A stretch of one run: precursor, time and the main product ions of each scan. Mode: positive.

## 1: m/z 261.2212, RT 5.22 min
# mz;I(rel)
81.070;73
93.070;100
95.086;63
107.086;81
121.101;88
135.117;79
149.132;65
163.148;56
243.211;56
261.221;68

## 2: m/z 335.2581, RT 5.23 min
# mz;I(rel)
57.034;29
67.055;64
81.070;100
93.070;41
95.086;96
107.086;44
109.101;53
121.101;40
135.117;49
149.133;30

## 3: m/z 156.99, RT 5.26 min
# mz;I(rel)
74.938;31
78.998;11
92.948;10
97.008;18
106.992;57
110.072;2
115.964;100
125.003;59
133.975;16
142.078;9

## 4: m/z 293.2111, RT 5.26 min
# mz;I(rel)
67.055;68
69.070;50
81.070;88
93.070;61
95.049;100
95.086;68
105.070;38
107.086;55
151.112;40
165.127;52

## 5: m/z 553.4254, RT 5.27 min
# mz;I(rel)
67.055;53
81.070;75
95.086;100
109.102;50
119.086;57
145.101;60
157.101;53
159.117;49
171.117;52
185.132;47

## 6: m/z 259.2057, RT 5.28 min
# mz;I(rel)
105.070;52
117.070;46
119.086;46
133.101;70
145.101;48
147.117;51
159.117;100
173.133;79
185.133;47
259.206;44

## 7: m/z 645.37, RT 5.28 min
# mz;I(rel)
170.995;30
174.990;61
185.011;55
189.006;100
199.026;43
203.021;40
211.026;26
215.020;29
277.072;26
333.136;53

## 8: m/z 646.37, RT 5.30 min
# mz;I(rel)
170.995;25
174.990;65
185.011;56
189.006;100
191.037;24
199.026;47
203.021;37
211.026;23
215.020;23
333.137;48

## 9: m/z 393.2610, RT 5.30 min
# mz;I(rel)
81.070;3
98.097;100
107.086;2
182.154;17
299.185;2
311.117;57
317.197;6
393.261;61

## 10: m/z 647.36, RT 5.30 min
# mz;I(rel)
174.990;39
176.985;64
185.011;27
187.006;60
189.005;52
191.001;100
201.022;53
205.016;42
279.069;26
335.131;55

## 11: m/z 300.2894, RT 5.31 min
# mz;I(rel)
55.055;1
57.071;16
58.066;38
71.086;10
85.102;7
104.071;60
277.110;2
282.278;2
300.289;100

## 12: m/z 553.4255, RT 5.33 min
# mz;I(rel)
67.055;63
81.070;86
95.086;100
109.101;51
119.086;60
121.101;47
145.101;64
159.117;58
171.117;59
185.132;50

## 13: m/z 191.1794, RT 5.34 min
# mz;I(rel)
55.055;6
57.071;18
69.070;9
93.070;20
107.086;47
121.101;48
135.117;100
136.120;7
149.132;14
191.179;29

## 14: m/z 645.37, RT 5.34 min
# mz;I(rel)
170.995;33
174.990;63
185.011;69
189.006;100
191.036;26
199.026;55
203.021;38
211.026;32
263.057;26
333.136;76

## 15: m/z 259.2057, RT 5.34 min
# mz;I(rel)
105.070;49
119.086;54
131.086;44
133.101;60
145.101;62
147.117;50
159.117;100
173.132;65
185.133;49
259.206;48

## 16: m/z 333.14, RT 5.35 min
# mz;I(rel)
131.000;39
140.985;33
143.000;32
170.995;32
174.990;85
177.021;33
185.011;62
189.006;94
199.026;34
315.163;100

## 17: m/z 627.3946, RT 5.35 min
# mz;I(rel)
189.006;2
315.163;100
316.167;10
333.174;97
334.177;9
351.184;14
356.189;2

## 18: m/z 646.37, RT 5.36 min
# mz;I(rel)
170.995;38
174.990;78
185.011;82
189.005;100
199.026;50
203.021;50
211.026;31
215.020;33
223.026;31
333.137;68

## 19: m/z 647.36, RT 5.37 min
# mz;I(rel)
172.991;32
174.990;37
176.986;59
187.006;56
189.006;47
191.001;100
201.022;37
205.017;42
335.132;62
371.190;39

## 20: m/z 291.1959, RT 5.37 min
# mz;I(rel)
55.055;55
67.055;45
79.055;44
81.070;72
91.055;76
97.102;49
119.086;100
131.086;42
147.081;77
249.185;50

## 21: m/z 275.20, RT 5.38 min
# mz;I(rel)
81.070;25
91.055;45
93.070;26
105.070;78
107.086;20
119.086;62
133.101;100
145.101;23
147.117;59
275.200;69

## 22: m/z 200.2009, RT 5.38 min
# mz;I(rel)
57.071;12
69.071;2
71.086;5
74.061;6
83.086;2
88.076;24
102.092;14
116.107;4
130.123;2
200.201;100

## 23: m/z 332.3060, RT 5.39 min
# mz;I(rel)
60.056;100
69.071;31
72.056;8
81.070;51
95.086;12
137.132;5
196.181;21
332.306;8

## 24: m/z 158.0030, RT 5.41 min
# mz;I(rel)
55.935;9
74.938;16
76.934;8
78.998;17
97.008;33
106.992;94
115.964;42
117.960;26
125.003;100
128.951;11

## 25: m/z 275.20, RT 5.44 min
# mz;I(rel)
81.070;38
91.055;46
93.070;27
95.086;27
105.070;76
119.086;75
133.101;94
145.101;30
147.117;83
275.200;100

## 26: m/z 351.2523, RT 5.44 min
# mz;I(rel)
67.055;41
71.086;100
79.055;39
81.070;59
93.070;65
95.086;45
99.081;48
107.086;48
135.117;34
179.143;59

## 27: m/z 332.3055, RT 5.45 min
# mz;I(rel)
60.057;100
69.071;29
72.057;9
81.071;53
95.086;12
137.133;5
196.182;21
332.307;11

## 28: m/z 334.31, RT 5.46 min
# mz;I(rel)
60.057;100
61.054;6
69.071;28
70.074;9
72.056;8
81.071;45
82.074;18
95.086;10
196.182;10
197.185;13

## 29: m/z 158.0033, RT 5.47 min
# mz;I(rel)
55.935;9
74.938;17
76.934;10
78.998;18
97.008;30
106.993;94
115.965;44
117.960;29
125.003;100
128.951;11

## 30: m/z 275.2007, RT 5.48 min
# mz;I(rel)
79.055;60
81.070;61
93.070;100
105.070;69
107.086;73
119.086;67
121.101;68
133.101;79
135.117;64
147.117;54

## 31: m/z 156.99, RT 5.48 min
# mz;I(rel)
74.938;30
78.998;9
92.948;10
97.008;15
106.992;46
115.964;100
116.973;2
125.003;51
133.975;18

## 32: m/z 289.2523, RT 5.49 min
# mz;I(rel)
81.070;38
95.086;46
109.101;52
123.117;84
137.132;35
151.112;30
165.127;46
233.190;27
271.241;37
289.252;100

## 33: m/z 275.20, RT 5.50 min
# mz;I(rel)
81.070;35
91.055;48
95.086;33
105.070;81
107.086;31
119.086;82
133.101;100
145.101;33
147.117;68
275.200;74

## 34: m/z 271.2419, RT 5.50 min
# mz;I(rel)
81.070;31
95.086;43
107.086;30
109.101;56
161.132;30
163.148;39
175.148;34
201.163;32
215.179;40
271.242;100

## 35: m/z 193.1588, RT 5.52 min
# mz;I(rel)
69.070;50
95.086;31
107.086;38
109.065;79
119.086;37
123.117;42
133.101;38
135.117;72
175.148;72
193.159;100

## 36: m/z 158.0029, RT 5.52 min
# mz;I(rel)
74.938;18
76.933;10
78.997;17
97.008;31
106.992;95
115.964;46
117.960;30
125.003;100
128.951;11
133.975;8

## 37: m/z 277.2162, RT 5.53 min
# mz;I(rel)
67.055;30
79.055;58
81.070;45
93.070;100
95.086;34
107.086;66
121.101;64
133.101;21
135.117;61
149.132;26

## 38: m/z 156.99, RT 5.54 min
# mz;I(rel)
63.963;2
74.938;32
78.998;8
92.948;10
97.008;15
106.992;45
115.964;100
125.003;46
133.975;18
142.078;4

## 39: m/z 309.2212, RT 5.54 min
# mz;I(rel)
81.070;44
93.070;60
95.050;48
95.086;41
105.070;55
107.086;40
119.086;54
121.101;100
133.101;39
145.101;52

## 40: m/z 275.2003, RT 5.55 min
# mz;I(rel)
67.055;46
79.055;49
93.070;38
105.070;61
107.086;55
119.086;61
133.101;67
147.117;60
149.096;100
275.200;66

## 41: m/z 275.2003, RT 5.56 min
# mz;I(rel)
67.055;69
79.055;82
81.070;58
93.070;86
105.070;79
107.086;88
119.086;81
133.101;90
147.117;65
149.096;100

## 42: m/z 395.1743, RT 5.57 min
# mz;I(rel)
57.070;4
81.070;3
98.097;100
99.100;3
114.091;5
182.154;16
294.089;3
311.117;53
312.119;5
395.174;3

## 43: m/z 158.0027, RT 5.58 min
# mz;I(rel)
74.938;20
76.933;10
78.998;17
97.008;30
106.992;95
115.964;53
117.960;34
125.003;100
128.951;11
133.975;9

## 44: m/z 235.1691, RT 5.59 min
# mz;I(rel)
57.071;34
58.074;1
81.070;1
93.070;1
121.101;1
123.044;2
179.106;45
180.110;3
219.138;2
235.169;100

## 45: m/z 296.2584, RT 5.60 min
# mz;I(rel)
57.071;100
67.055;27
81.070;32
95.086;25
109.101;29
119.086;13
121.101;12
127.112;50
135.116;15
169.122;30

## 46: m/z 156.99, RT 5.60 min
# mz;I(rel)
74.938;32
78.998;7
92.948;10
97.008;13
106.992;39
115.964;100
125.003;41
133.975;17

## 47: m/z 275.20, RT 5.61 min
# mz;I(rel)
79.055;35
81.070;35
91.055;47
93.070;39
105.070;78
107.086;37
119.086;76
133.101;100
147.117;64
275.200;77

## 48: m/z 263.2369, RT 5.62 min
# mz;I(rel)
67.055;62
81.070;100
83.086;21
95.086;99
109.101;63
121.101;26
123.117;26
133.101;22
245.226;24
263.237;23

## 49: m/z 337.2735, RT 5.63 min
# mz;I(rel)
55.055;27
57.034;30
67.055;58
69.070;62
81.070;98
83.086;39
95.086;100
109.101;62
121.101;24
123.117;25

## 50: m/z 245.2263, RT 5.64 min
# mz;I(rel)
81.070;62
93.070;46
95.086;60
107.086;41
121.101;68
133.101;74
147.117;57
161.132;95
175.148;52
245.226;100

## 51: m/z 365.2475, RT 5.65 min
# mz;I(rel)
93.070;55
95.086;83
107.086;60
109.101;58
119.086;91
121.101;100
133.101;71
145.101;83
157.101;66
171.117;53

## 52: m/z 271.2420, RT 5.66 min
# mz;I(rel)
81.070;35
95.086;44
107.086;32
109.101;39
121.101;37
147.117;37
159.117;35
201.164;35
215.179;34
271.242;100

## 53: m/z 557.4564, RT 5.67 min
# mz;I(rel)
67.055;61
69.071;56
81.070;100
83.086;42
95.086;89
105.070;47
119.086;66
161.132;47
175.148;42
557.457;51

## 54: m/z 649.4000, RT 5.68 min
# mz;I(rel)
174.990;32
179.036;20
185.011;31
189.006;66
203.021;29
211.026;20
223.026;21
225.042;19
237.041;26
335.152;100

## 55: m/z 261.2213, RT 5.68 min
# mz;I(rel)
67.055;46
79.055;53
81.071;70
93.071;99
95.086;61
107.086;82
121.102;66
135.117;53
243.211;100
261.222;58

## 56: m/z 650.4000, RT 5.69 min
# mz;I(rel)
174.990;36
179.036;28
185.011;42
189.006;86
203.021;30
211.027;25
237.042;28
335.153;100
336.155;35
337.149;36

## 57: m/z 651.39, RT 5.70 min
# mz;I(rel)
176.986;34
187.005;29
189.006;47
191.001;78
205.016;29
239.038;24
253.053;25
335.150;26
336.154;35
337.147;100

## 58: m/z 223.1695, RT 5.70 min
# mz;I(rel)
67.055;34
79.055;8
81.070;100
93.070;12
95.086;91
107.086;15
109.102;27
121.102;12
155.975;14
177.957;9

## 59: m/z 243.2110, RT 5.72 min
# mz;I(rel)
121.102;22
131.086;33
133.102;17
145.101;31
147.117;20
159.117;27
161.133;31
173.133;41
187.148;27
243.211;100

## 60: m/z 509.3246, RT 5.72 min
# mz;I(rel)
114.092;4
186.065;11
255.136;18
256.144;50
257.151;100
258.155;7
275.162;9
424.255;5
477.296;5
509.325;98

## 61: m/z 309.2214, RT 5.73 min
# mz;I(rel)
81.070;35
93.070;60
95.050;42
95.086;37
105.070;43
107.086;44
119.086;48
121.101;100
133.101;43
145.101;46

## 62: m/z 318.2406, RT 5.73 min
# mz;I(rel)
56.966;2
60.045;2
69.070;2
85.065;2
95.086;3
107.086;2
119.086;2
131.087;2
159.117;2
318.240;100

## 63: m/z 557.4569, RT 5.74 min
# mz;I(rel)
67.055;66
69.071;48
81.070;100
95.086;93
105.071;42
109.102;46
119.086;76
161.132;53
175.148;40
557.455;65

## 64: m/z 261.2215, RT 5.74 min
# mz;I(rel)
79.055;56
81.070;69
93.070;100
95.086;65
107.086;81
121.102;79
135.117;66
149.133;54
243.211;83
261.221;66

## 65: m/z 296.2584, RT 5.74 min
# mz;I(rel)
57.071;60
67.055;72
69.071;100
81.070;93
83.086;60
93.070;64
95.086;86
107.086;59
135.117;61
153.127;84

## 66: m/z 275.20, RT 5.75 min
# mz;I(rel)
67.055;27
79.055;26
81.070;30
91.055;44
105.070;85
107.086;29
119.086;100
133.101;67
147.117;33
275.201;72

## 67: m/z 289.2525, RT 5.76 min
# mz;I(rel)
81.070;20
95.086;38
109.101;15
135.117;13
139.112;61
149.132;12
151.148;17
153.127;100
271.242;44
289.252;43

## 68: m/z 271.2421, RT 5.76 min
# mz;I(rel)
81.070;47
95.086;52
105.070;75
109.101;36
119.086;48
137.132;44
175.148;35
189.164;35
215.179;42
271.242;100

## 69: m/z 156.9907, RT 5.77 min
# mz;I(rel)
74.938;30
78.998;6
92.948;10
97.008;11
106.992;36
115.964;100
125.003;35
133.975;17

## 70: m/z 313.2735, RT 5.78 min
# mz;I(rel)
57.034;27
57.071;100
67.055;17
69.071;20
71.086;72
81.070;26
83.086;23
85.102;43
95.086;40
109.101;25

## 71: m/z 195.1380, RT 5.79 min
# mz;I(rel)
67.055;57
79.055;41
81.034;33
81.070;100
93.070;72
95.086;52
107.086;34
135.117;65
166.995;31
195.138;36

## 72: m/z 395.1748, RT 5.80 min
# mz;I(rel)
81.070;3
96.081;4
98.097;100
99.100;3
164.081;6
177.088;3
182.154;16
311.117;49
312.120;4
322.312;3

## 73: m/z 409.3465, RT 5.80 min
# mz;I(rel)
95.086;73
107.086;50
109.101;41
121.101;57
149.132;62
163.148;40
175.148;37
177.164;76
203.179;100
205.159;57

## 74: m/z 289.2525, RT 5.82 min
# mz;I(rel)
81.070;50
95.086;100
107.086;43
109.101;70
123.117;42
135.117;50
139.112;65
153.127;91
271.241;65
289.252;65

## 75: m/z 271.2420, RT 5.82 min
# mz;I(rel)
81.070;51
95.086;52
105.070;40
107.086;37
109.101;42
119.086;42
121.101;32
161.133;37
187.148;31
271.242;100

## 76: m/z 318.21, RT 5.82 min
# mz;I(rel)
55.893;5
67.054;5
81.070;7
83.054;5
107.086;5
135.116;6
204.175;5
225.158;6
247.152;8
318.211;100

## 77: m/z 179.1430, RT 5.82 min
# mz;I(rel)
67.055;90
79.055;65
81.070;100
83.050;36
91.055;47
93.070;48
95.086;90
97.065;42
119.086;45
179.143;75

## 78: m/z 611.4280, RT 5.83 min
# mz;I(rel)
317.209;94
318.211;8
335.207;100
336.208;15
353.217;16

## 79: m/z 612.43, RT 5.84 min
# mz;I(rel)
317.208;95
318.212;30
319.189;2
335.207;100
336.209;50
337.198;27
353.218;19
354.219;8
355.208;7
595.394;12

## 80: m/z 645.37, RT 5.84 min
# mz;I(rel)
174.990;18
185.011;30
189.006;44
203.021;18
211.026;21
215.021;18
237.079;56
253.073;31
255.089;35
351.147;100

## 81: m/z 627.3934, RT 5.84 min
# mz;I(rel)
333.173;57
334.176;5
351.184;100
352.187;8
369.195;11
374.199;2

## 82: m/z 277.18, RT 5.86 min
# mz;I(rel)
67.055;29
71.086;29
79.055;48
81.070;50
93.070;100
95.086;32
107.086;69
121.101;56
135.117;65
235.169;29

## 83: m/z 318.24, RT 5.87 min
# mz;I(rel)
57.071;3
83.086;4
105.070;4
105.129;4
109.101;4
111.080;4
147.117;5
191.107;3
262.144;6
318.241;100

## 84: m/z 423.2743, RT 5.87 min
# mz;I(rel)
67.055;66
79.055;51
81.070;85
93.070;76
95.086;84
97.029;100
99.044;60
107.086;62
109.101;43
121.101;66

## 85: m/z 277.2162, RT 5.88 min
# mz;I(rel)
67.055;27
69.070;21
79.055;49
81.070;42
93.070;100
95.086;32
107.086;56
121.101;44
135.117;47
149.132;21

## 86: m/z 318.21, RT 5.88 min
# mz;I(rel)
56.965;49
67.055;33
93.070;48
95.086;100
107.086;37
109.101;41
121.101;40
135.117;33
216.152;50
318.211;97

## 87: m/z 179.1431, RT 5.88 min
# mz;I(rel)
67.055;75
79.055;52
81.070;100
91.055;44
93.070;42
95.086;90
119.086;49
155.975;47
161.132;37
179.143;82

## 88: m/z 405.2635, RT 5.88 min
# mz;I(rel)
67.055;69
69.034;58
81.070;100
93.070;68
95.086;97
105.070;58
107.086;63
119.086;60
121.101;58
147.117;60

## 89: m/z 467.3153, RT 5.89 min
# mz;I(rel)
119.086;51
121.101;77
133.101;79
147.117;56
163.075;96
187.148;69
189.163;70
205.159;71
215.143;61
217.158;100

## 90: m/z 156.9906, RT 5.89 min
# mz;I(rel)
74.938;31
78.998;5
92.948;10
97.008;8
106.992;24
115.964;100
116.973;2
125.003;25
133.975;16

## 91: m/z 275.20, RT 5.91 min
# mz;I(rel)
91.054;15
95.086;16
105.070;25
111.081;23
119.086;30
133.101;30
135.080;16
147.117;26
191.143;100
275.200;27

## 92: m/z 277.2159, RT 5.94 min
# mz;I(rel)
67.055;74
69.071;67
79.055;58
81.034;72
81.070;76
93.070;100
95.050;62
107.086;65
151.112;42
277.216;48

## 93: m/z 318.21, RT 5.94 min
# mz;I(rel)
192.180;5
318.210;100

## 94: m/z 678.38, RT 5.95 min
# mz;I(rel)
185.042;3
347.094;5
515.319;100
516.322;61
517.324;6
678.374;85

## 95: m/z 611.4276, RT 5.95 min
# mz;I(rel)
317.209;100
318.212;11
335.206;94
335.246;4
336.211;15
353.217;20
358.221;2
479.209;2
551.225;3

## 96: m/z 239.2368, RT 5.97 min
# mz;I(rel)
55.055;13
57.071;100
67.055;29
69.070;18
71.086;59
81.070;36
83.086;21
85.102;29
95.086;50
109.101;17

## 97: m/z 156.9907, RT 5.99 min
# mz;I(rel)
74.938;31
78.998;4
92.948;10
97.008;8
106.992;24
115.964;100
116.973;2
125.003;26
133.975;16

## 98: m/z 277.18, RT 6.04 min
# mz;I(rel)
67.055;36
69.070;33
79.055;47
81.070;57
93.070;100
95.086;29
107.086;56
121.101;31
135.117;27
137.060;97

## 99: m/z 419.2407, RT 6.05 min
# mz;I(rel)
81.070;4
95.086;4
107.086;4
111.044;3
137.060;23
235.977;8
317.172;100
318.176;45
319.177;4
335.182;8

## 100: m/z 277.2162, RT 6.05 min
# mz;I(rel)
67.055;19
69.070;15
79.055;23
81.070;28
93.070;48
95.086;16
107.086;25
121.101;18
137.060;100
277.216;18

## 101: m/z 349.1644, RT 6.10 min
# mz;I(rel)
69.071;3
97.066;2
131.086;3
185.059;15
203.070;42
204.073;4
221.081;100
222.084;6
349.163;41

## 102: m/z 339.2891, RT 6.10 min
# mz;I(rel)
55.055;53
57.034;39
57.071;48
67.055;44
69.071;100
81.070;66
83.086;87
95.086;72
97.102;57
121.101;37

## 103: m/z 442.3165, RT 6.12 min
# mz;I(rel)
81.071;32
95.086;44
107.086;44
109.101;39
111.044;50
121.101;31
135.117;43
149.132;31
163.112;31
181.122;100

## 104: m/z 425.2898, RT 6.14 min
# mz;I(rel)
67.055;67
69.071;46
81.034;44
81.070;100
93.070;52
95.086;86
107.086;48
109.101;58
121.102;43
135.117;41

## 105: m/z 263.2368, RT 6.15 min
# mz;I(rel)
67.055;63
81.070;100
83.086;21
95.086;100
109.101;61
121.101;23
123.117;26
133.101;21
245.226;21
263.236;23

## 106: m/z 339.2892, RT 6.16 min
# mz;I(rel)
55.055;47
57.034;33
57.071;42
67.055;50
69.070;100
81.070;71
83.086;77
95.086;76
97.101;48
109.101;42

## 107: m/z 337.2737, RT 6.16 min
# mz;I(rel)
55.055;30
57.034;30
67.055;64
69.070;50
81.070;99
83.086;42
93.070;25
95.086;100
109.101;57
123.117;28

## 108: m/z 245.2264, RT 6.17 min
# mz;I(rel)
81.070;61
93.070;51
95.086;64
119.086;50
121.101;76
133.101;72
147.117;57
161.132;96
175.148;52
245.226;100

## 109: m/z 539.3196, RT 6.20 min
# mz;I(rel)
55.035;2
64.991;3
67.940;3
69.034;3
81.070;4
107.086;4
109.101;4
145.100;3
299.256;3
539.319;100

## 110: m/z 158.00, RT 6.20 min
# mz;I(rel)
74.938;38
76.933;20
78.998;13
92.948;12
97.008;20
106.992;66
115.964;100
117.960;60
125.003;68
133.975;16

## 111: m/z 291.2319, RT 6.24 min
# mz;I(rel)
64.008;25
67.055;29
79.055;53
81.070;57
93.070;100
95.086;40
107.086;79
121.101;66
135.117;86
149.132;52

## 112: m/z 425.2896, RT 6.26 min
# mz;I(rel)
67.055;66
69.070;55
81.070;98
93.070;49
95.086;100
107.086;49
109.101;69
121.101;58
123.117;39
135.117;39

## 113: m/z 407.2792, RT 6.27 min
# mz;I(rel)
67.055;57
69.034;48
69.070;45
81.070;100
93.070;47
95.086;85
107.086;47
109.101;48
119.086;44
121.101;37

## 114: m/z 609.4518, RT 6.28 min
# mz;I(rel)
67.055;46
69.071;61
81.070;70
83.086;54
93.070;50
95.086;100
109.101;49
159.116;42
171.117;46
197.132;55

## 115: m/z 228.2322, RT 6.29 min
# mz;I(rel)
57.071;9
69.070;2
71.086;4
74.061;5
83.086;2
85.102;2
88.076;21
102.092;13
116.107;4
228.232;100

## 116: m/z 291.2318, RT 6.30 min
# mz;I(rel)
67.055;34
79.055;49
81.070;41
93.070;100
95.086;37
107.086;73
109.101;19
121.101;74
135.117;81
149.133;43

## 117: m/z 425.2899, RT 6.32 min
# mz;I(rel)
67.055;77
69.070;39
81.070;100
93.070;33
95.086;91
97.029;90
99.044;56
107.086;30
109.101;54
121.101;34

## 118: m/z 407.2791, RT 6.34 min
# mz;I(rel)
64.088;49
67.055;66
69.070;50
81.034;55
81.070;100
93.070;67
95.086;100
107.086;55
109.102;54
121.101;58

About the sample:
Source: Euphorbiaceae
Acquired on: Q-Exactive Plus
Preparation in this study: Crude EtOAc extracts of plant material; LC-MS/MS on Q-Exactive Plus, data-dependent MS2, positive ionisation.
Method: Q-Exactive Plus, ddMS2, positive mode
Material: plant crude extract
Extract: ethyl acetate
Setting: New Caledonia
Project: New Caledonian Euphorbiaceae part2
